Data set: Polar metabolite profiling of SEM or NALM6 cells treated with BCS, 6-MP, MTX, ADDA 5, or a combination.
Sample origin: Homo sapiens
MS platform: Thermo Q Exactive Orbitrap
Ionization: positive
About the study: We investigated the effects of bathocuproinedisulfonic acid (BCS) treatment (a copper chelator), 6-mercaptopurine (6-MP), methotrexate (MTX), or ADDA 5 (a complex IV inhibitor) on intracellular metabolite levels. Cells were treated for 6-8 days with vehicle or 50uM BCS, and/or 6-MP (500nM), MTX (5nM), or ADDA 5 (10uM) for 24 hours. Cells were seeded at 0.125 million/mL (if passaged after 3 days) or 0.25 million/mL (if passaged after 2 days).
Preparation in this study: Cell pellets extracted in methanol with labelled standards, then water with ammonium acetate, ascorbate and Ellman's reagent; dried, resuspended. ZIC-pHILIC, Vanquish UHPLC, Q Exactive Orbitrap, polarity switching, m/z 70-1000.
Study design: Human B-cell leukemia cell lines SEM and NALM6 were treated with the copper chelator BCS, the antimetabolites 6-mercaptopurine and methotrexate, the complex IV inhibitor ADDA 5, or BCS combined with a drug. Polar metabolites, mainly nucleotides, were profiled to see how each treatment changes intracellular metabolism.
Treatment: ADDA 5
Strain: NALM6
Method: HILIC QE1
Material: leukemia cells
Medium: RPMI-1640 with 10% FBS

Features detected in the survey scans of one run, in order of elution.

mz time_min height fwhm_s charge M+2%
242.065 6.11 2.8e5 24 - -
146.081 6.11 2.5e5 19 - -
395.129 6.11 2.5e5 18 - -
113.034 6.11 2.4e5 21 - -
118.122 6.11 2.3e5 29 - -
443.075 6.11 2.2e5 13 - -
375.102 6.11 2.1e5 14 - -
157.097 6.11 2.0e5 16 - -
289.055 6.11 1.9e5 35 - -
390.120 6.11 1.9e5 19 - -
285.071 6.11 1.8e5 21 - -
241.117 6.11 1.7e5 21 - -
234.077 6.11 1.7e5 14 - -
389.118 6.11 1.6e5 34 - -
245.113 6.11 1.6e5 11 - -
273.107 6.11 1.6e5 59 - -
572.116 6.11 1.5e5 47 - -
112.095 6.11 1.2e5 22 - -
158.081 6.11 1.1e5 24 - -
690.014 6.14 5.5e5 13 - -
279.070 6.14 5.1e5 24 - -
101.071 6.14 4.5e5 16 - -
197.044 6.14 3.0e5 24 - -
227.054 6.14 2.9e5 22 - -
227.066 6.14 2.5e5 18 - -
95.060 6.14 2.3e5 30 - -
215.054 6.14 2.1e5 35 - -
548.228 6.14 1.9e5 82 - -
275.075 6.14 1.7e5 10 - -
120.044 6.14 1.7e5 160 - -
166.050 6.14 1.7e5 96 - -
269.076 6.14 1.6e5 72 - -
158.092 6.14 1.6e5 24 - -
778.514 6.14 1.5e5 18 - -
227.102 6.14 1.4e5 13 - -
336.092 6.14 1.3e5 18 - -
275.106 6.19 3.0e5 19 - -
166.059 6.19 1.4e5 27 - -
123.044 6.22 6.0e5 21 - -
130.067 6.22 5.8e5 21 - -
124.082 6.22 5.7e5 18 - -
127.076 6.22 3.9e5 19 - -
119.049 6.22 3.8e5 19 - -
118.065 6.22 1.9e5 29 - -
173.081 6.22 1.7e5 22 - -
353.061 6.22 1.2e5 13 - -
230.113 6.25 5.6e5 24 - -
147.044 6.25 3.8e5 19 - -
175.071 6.25 3.5e5 55 - -
144.096 6.25 2.4e5 18 - -
318.118 6.25 1.9e5 19 - -
261.060 6.27 7.9e5 24 - -
156.074 6.27 5.2e5 18 - -
198.076 6.27 3.3e5 30 - -
142.095 6.27 3.3e5 18 - -
454.176 6.27 2.2e5 16 - -
265.080 6.27 2.1e5 21 - -
85.076 6.27 1.4e5 61 - -
170.044 6.27 1.2e5 38 - -
131.085 6.27 9.9e4 13 - -
155.033 6.27 9.9e4 11 - -
345.129 6.27 9.7e4 18 - -
174.076 6.30 7.9e5 32 - -
142.049 6.30 5.6e5 100 - -
285.057 6.30 5.5e5 27 - -
212.102 6.30 5.1e5 26 - -
183.076 6.30 3.9e5 29 - -
176.091 6.30 3.9e5 30 - -
319.113 6.30 3.3e5 27 - -
333.128 6.30 3.3e5 42 - -
225.071 6.30 2.7e5 34 - -
371.071 6.30 2.7e5 21 - -
137.082 6.30 2.6e5 79 - -
327.102 6.30 2.5e5 22 - -
215.102 6.30 2.0e5 37 - -
243.049 6.30 1.9e5 19 - -
455.072 6.30 1.7e5 21 - -
112.087 6.30 1.7e5 35 - -
360.111 6.30 1.7e5 13 - -
198.088 6.30 1.7e5 21 - -
232.129 6.30 1.6e5 11 - -
393.038 6.30 1.6e5 22 - -
276.107 6.30 1.6e5 32 - -
223.071 6.30 1.5e5 19 - -
117.102 6.30 1.4e5 302 - -
157.032 6.30 1.3e5 14 - -
121.076 6.30 1.1e5 10 - -
368.165 6.30 1.0e5 29 - -
173.044 6.30 9.3e4 11 - -
90.091 6.33 7.4e5 16 - -
173.092 6.33 7.0e5 21 - -
236.076 6.33 3.9e5 24 - -
140.081 6.33 3.7e5 93 - -
184.108 6.33 3.1e5 66 - -
208.103 6.33 2.8e5 18 - -
212.055 6.33 2.6e5 43 - -
251.185 6.33 1.9e5 88 - -
172.133 6.33 1.6e5 6 - -
308.133 6.33 1.4e5 14 - -
409.116 6.33 1.3e5 14 - -
130.061 6.33 1.2e5 22 - -
181.060 6.33 9.5e4 13 - -
198.185 6.33 9.1e4 8 - -
103.086 6.33 8.5e4 8 - -
75.055 6.35 7.6e5 92 - -
358.367 6.35 4.0e5 178 - -
143.033 6.35 2.4e5 29 - -
200.055 6.35 2.2e5 42 - -
233.113 6.35 1.8e5 75 - -
397.069 6.35 1.6e5 27 - -
113.023 6.35 1.4e5 10 - -
180.065 6.35 1.2e5 48 - -
143.045 6.35 9.6e4 13 - -
206.102 6.38 5.3e5 29 - -
195.122 6.38 3.5e5 75 - -
787.603 6.38 3.1e5 30 - -
148.096 6.38 3.0e5 19 - -
288.070 6.38 2.6e5 26 - -
746.603 6.38 2.4e5 58 - -
126.055 6.38 2.4e5 58 - -
307.065 6.38 2.3e5 18 - -
246.097 6.38 2.1e5 40 - -
680.478 6.38 1.7e5 133 - -
381.170 6.38 1.6e5 69 - -
209.044 6.38 1.5e5 21 - -
214.180 6.38 1.4e5 90 - -
124.039 6.38 1.2e5 22 - -
168.069 6.38 1.2e5 35 - -
184.060 6.41 6.4e5 43 - -
153.066 6.41 6.3e5 22 - -
246.060 6.41 3.8e5 22 - -
525.146 6.41 3.3e5 18 - -
291.118 6.41 3.3e5 50 - -
385.128 6.41 3.0e5 14 - -
152.056 6.41 2.4e5 18 - -
162.039 6.41 2.2e5 51 - -
352.087 6.41 2.2e5 21 - -
244.129 6.41 2.0e5 21 - -
663.452 6.41 2.0e5 34 - -
344.058 6.41 1.7e5 29 - -
213.123 6.41 1.7e5 24 - -
718.572 6.41 1.5e5 37 - -
444.124 6.41 1.5e5 14 - -
231.030 6.41 1.4e5 22 - -
374.069 6.41 1.3e5 11 - -
290.240 6.41 1.2e5 18 - -
525.279 6.41 1.0e5 24 - -
346.087 6.43 1.6e5 21 - -
230.186 6.43 1.2e5 19 - -
351.043 6.49 6.0e5 14 - -
130.049 6.49 5.3e5 58 - -
150.076 6.49 4.0e5 19 - -
321.092 6.49 3.6e5 82 - -
236.014 6.49 3.4e5 27 - -
247.128 6.49 2.2e5 18 - -
371.108 6.49 1.7e5 29 - -
286.055 6.49 1.6e5 21 - -
129.066 6.49 1.4e5 42 - -
275.074 6.49 1.4e5 21 - -
149.026 6.51 6.9e5 14 - -
348.092 6.51 6.5e5 22 - -
245.076 6.51 5.9e5 32 - -
124.082 6.51 5.6e5 18 - -
417.113 6.51 3.2e5 27 - -
330.081 6.51 2.3e5 35 - -
240.050 6.51 2.0e5 74 - -
758.568 6.51 1.7e5 58 - -
370.074 6.51 1.6e5 14 - -
502.242 6.51 1.5e5 32 - -
406.097 6.51 1.3e5 19 - -
360.212 6.51 1.2e5 13 - -
733.555 6.51 1.1e5 16 - -
420.114 6.51 8.8e4 10 - -
99.055 6.54 2.1e5 104 - -
439.223 6.54 1.1e5 13 - -
379.086 6.57 2.8e5 18 - -
154.043 6.57 2.6e5 14 - -
352.123 6.57 1.4e5 95 - -
260.185 6.57 1.0e5 30 - -
201.050 6.59 5.2e5 30 - -
318.079 6.59 3.7e5 27 - -
810.131 6.59 2.6e5 26 - -
229.199 6.59 1.9e5 82 - -
203.055 6.59 1.8e5 10 - -
415.096 6.59 1.5e5 18 - -
246.000 6.59 1.4e5 37 - -
256.045 6.65 6.6e5 66 - -
235.092 6.65 5.6e5 42 - -
216.050 6.65 3.2e5 24 - -
243.047 6.65 1.9e5 21 - -
227.183 6.65 1.3e5 18 - -
278.026 6.65 1.2e5 6 - -
199.107 6.65 1.2e5 13 - -
123.079 6.67 5.3e5 18 - -
124.124 6.67 4.3e5 6 - -
124.094 6.67 3.6e5 8 - -
167.092 6.67 2.9e5 85 - -
82.052 6.67 2.0e5 29 - -
135.080 6.67 1.6e5 55 - -
202.108 6.67 1.2e5 48 - -
139.074 6.70 1.0e5 24 - -
269.039 6.73 4.8e5 13 - -
219.061 6.73 2.2e5 16 - -
356.167 6.73 1.9e5 95 - -
362.156 6.73 1.8e5 90 - -
150.127 6.73 1.6e5 122 - -
190.107 6.73 1.6e5 82 - -
399.103 6.73 1.5e5 56 - -
172.133 6.73 1.4e5 51 - -
245.113 6.73 1.2e5 24 - -
233.065 6.73 1.1e5 13 - -
156.102 6.73 9.7e4 19 - -
145.060 6.73 8.9e4 13 - -
204.086 6.75 7.2e5 59 - -
666.131 6.75 7.0e5 19 - -
252.107 6.75 6.6e5 51 - -
123.055 6.75 6.5e5 22 - -
243.097 6.75 6.1e5 27 - -
260.076 6.75 5.9e5 50 - -
160.060 6.75 5.0e5 19 - -
290.086 6.75 4.7e5 30 - -
407.020 6.75 4.4e5 35 - -
149.034 6.75 4.3e5 16 - -
109.039 6.75 4.1e5 8 - -
244.190 6.75 4.1e5 82 - -
279.118 6.75 3.5e5 32 - -
168.076 6.75 3.4e5 48 - -
313.102 6.75 3.1e5 75 - -
204.063 6.75 3.0e5 18 - -
395.054 6.75 2.9e5 16 - -
734.568 6.75 2.9e5 42 - -
267.083 6.75 2.7e5 67 - -
333.092 6.75 2.7e5 35 - -
305.001 6.75 2.6e5 16 - -
315.081 6.75 2.6e5 55 - -
264.107 6.75 2.5e5 79 - -
322.113 6.75 2.2e5 48 - -
347.088 6.75 2.2e5 18 - -
156.076 6.75 2.1e5 51 - -
186.052 6.75 2.1e5 16 - -
403.118 6.75 2.0e5 21 - -
789.618 6.75 2.0e5 71 - -
202.180 6.75 1.8e5 103 - -
306.117 6.75 1.8e5 27 - -
299.086 6.75 1.8e5 79 - -
315.118 6.75 1.7e5 26 - -
703.573 6.75 1.6e5 56 - -
302.086 6.75 1.6e5 40 - -
282.132 6.75 1.6e5 66 - -
160.096 6.75 1.6e5 74 - -
324.091 6.75 1.5e5 56 - -
312.126 6.75 1.5e5 72 - -
412.389 6.75 1.5e5 69 - -
747.607 6.75 1.4e5 21 - -
220.100 6.75 1.4e5 14 - -
234.148 6.75 1.4e5 63 - -
173.021 6.75 1.4e5 11 - -
364.123 6.75 1.4e5 21 - -
163.071 6.75 1.3e5 21 - -
393.113 6.75 1.3e5 21 - -
332.061 6.75 1.3e5 19 - -
349.087 6.75 1.3e5 39 - -
316.102 6.75 1.3e5 16 - -
374.362 6.75 1.2e5 34 - -
223.100 6.75 1.2e5 27 - -
197.103 6.75 1.2e5 27 - -
157.170 6.75 1.2e5 26 - -
345.092 6.75 1.1e5 8 - -
194.084 6.75 1.1e5 27 - -
124.039 6.75 1.1e5 31 - -
150.066 6.75 1.0e5 21 - -
362.107 6.78 1.8e5 90 - -
419.129 6.78 9.7e4 10 - -
104.070 6.81 4.7e5 53 - -
298.093 6.81 3.2e5 19 - -
177.087 6.81 1.8e5 53 - -
194.117 6.81 1.6e5 109 - -
320.097 6.83 3.6e5 39 - -
171.040 6.83 2.6e5 47 - -
303.049 6.83 2.2e5 21 - -
353.043 6.83 2.2e5 19 - -
667.134 6.83 1.6e5 14 - -
217.089 6.83 1.4e5 16 - -
237.195 6.83 1.3e5 59 - -
326.106 6.83 1.1e5 40 - -
226.070 6.83 1.0e5 26 - -
190.070 6.86 6.1e5 50 - -
124.093 6.86 4.7e5 19 - -
377.118 6.86 4.7e5 27 - -
199.071 6.86 2.9e5 21 - -
295.113 6.86 2.7e5 53 - -
124.050 6.86 2.6e5 48 - -
331.044 6.86 2.4e5 23 - -
124.096 6.86 2.0e5 14 - -
305.133 6.86 1.9e5 16 - -
209.003 6.86 1.4e5 24 - -
301.048 6.86 1.3e5 11 - -
326.088 6.89 5.9e5 21 - -
146.081 6.89 2.8e5 26 - -
342.048 6.89 2.0e5 14 - -
181.060 6.89 1.5e5 43 - -
430.091 6.89 1.3e5 24 - -
275.074 6.89 9.2e4 13 - -
354.083 6.97 5.3e5 29 - -
271.092 6.97 4.4e5 31 - -
380.118 6.97 1.6e5 47 - -
463.118 6.97 1.6e5 27 - -
353.087 6.97 1.3e5 8 - -
503.229 6.97 1.1e5 11 - -
720.587 6.97 9.2e4 10 - -
167.154 6.97 8.3e4 11 - -
261.071 6.99 3.7e5 29 - -
273.071 6.99 2.8e5 53 - -
359.038 6.99 2.3e5 24 - -
237.107 6.99 1.9e5 27 - -
338.156 6.99 1.7e5 82 - -
147.091 6.99 1.3e5 74 - -
410.082 6.99 1.3e5 11 - -
174.127 6.99 1.2e5 23 - -
381.052 7.02 1.3e5 16 - -
151.096 7.02 9.2e4 10 - -
151.050 7.02 9.0e4 19 - -
363.102 7.05 1.2e5 26 - -
158.044 7.07 2.4e5 82 - -
227.102 7.07 1.6e5 61 - -
223.092 7.07 1.4e5 29 - -
245.112 7.07 1.1e5 14 - -
135.101 7.07 1.0e5 21 - -
178.159 7.07 9.8e4 18 - -
270.115 7.07 9.3e4 16 - -
188.128 7.07 8.7e4 23 - -
208.081 7.10 7.9e5 50 - -
272.087 7.10 4.3e5 21 - -
264.071 7.10 3.9e5 77 - -
224.066 7.10 2.4e5 19 - -
262.102 7.10 2.2e5 24 - -
537.190 7.10 1.9e5 80 - -
140.034 7.10 1.9e5 111 - -
349.076 7.10 1.8e5 31 - -
282.116 7.10 1.6e5 50 - -
360.091 7.10 1.5e5 32 - -
234.076 7.10 1.5e5 21 - -
276.195 7.10 1.4e5 90 - -
100.039 7.10 1.3e5 48 - -
286.055 7.10 1.3e5 24 - -
335.107 7.10 1.2e5 34 - -
342.083 7.10 1.2e5 14 - -
260.185 7.10 1.2e5 8 - -
344.097 7.10 1.1e5 24 - -
231.030 7.10 1.0e5 24 - -
278.026 7.10 1.0e5 16 - -
82.052 7.10 9.8e4 14 - -
88.112 7.13 6.2e5 29 - -
146.980 7.13 4.5e5 23 - -
319.124 7.13 2.8e5 18 - -
381.038 7.13 1.7e5 21 - -
180.086 7.13 1.7e5 40 - -
354.227 7.13 1.5e5 59 - -
352.087 7.13 1.4e5 31 - -
397.073 7.13 1.4e5 23 - -
285.071 7.13 1.3e5 39 - -
198.148 7.13 1.2e5 61 - -
323.079 7.13 1.1e5 18 - -
164.066 7.13 9.5e4 15 - -
193.060 7.13 9.5e4 26 - -
309.226 7.13 8.1e4 19 - -
370.078 7.16 1.6e5 19 - -
160.180 7.16 1.6e5 11 - -
174.087 7.16 1.4e5 16 - -
231.060 7.16 1.0e5 27 - -
346.124 7.16 9.7e4 13 - -
263.087 7.18 5.3e5 32 - -
265.102 7.18 3.4e5 35 - -
292.065 7.18 1.9e5 82 - -
286.103 7.18 1.7e5 21 - -
243.061 7.18 1.1e5 21 - -
326.071 7.18 1.1e5 14 - -
332.060 7.18 8.0e4 16 - -
433.108 7.21 1.8e5 48 - -
401.214 7.21 1.5e5 23 - -
87.091 7.21 1.3e5 18 - -
131.118 7.21 1.3e5 13 - -
246.000 7.21 1.0e5 8 - -
85.076 7.21 9.7e4 10 - -
366.102 7.24 9.8e4 21 - -
304.102 7.24 9.0e4 18 - -
352.067 7.26 1.8e5 14 - -
378.102 7.26 1.7e5 79 - -
149.063 7.26 8.8e4 8 - -
214.032 7.29 4.3e5 27 - -
334.075 7.29 2.5e5 32 - -
321.128 7.29 1.7e5 34 - -
294.100 7.29 1.3e5 16 - -
338.071 7.29 1.2e5 14 - -
89.107 7.29 1.2e5 11 - -
145.060 7.29 1.2e5 27 - -
304.113 7.32 1.6e5 63 - -
366.132 7.34 4.4e5 14 - -
349.123 7.34 3.0e5 18 - -
338.097 7.34 2.1e5 19 - -
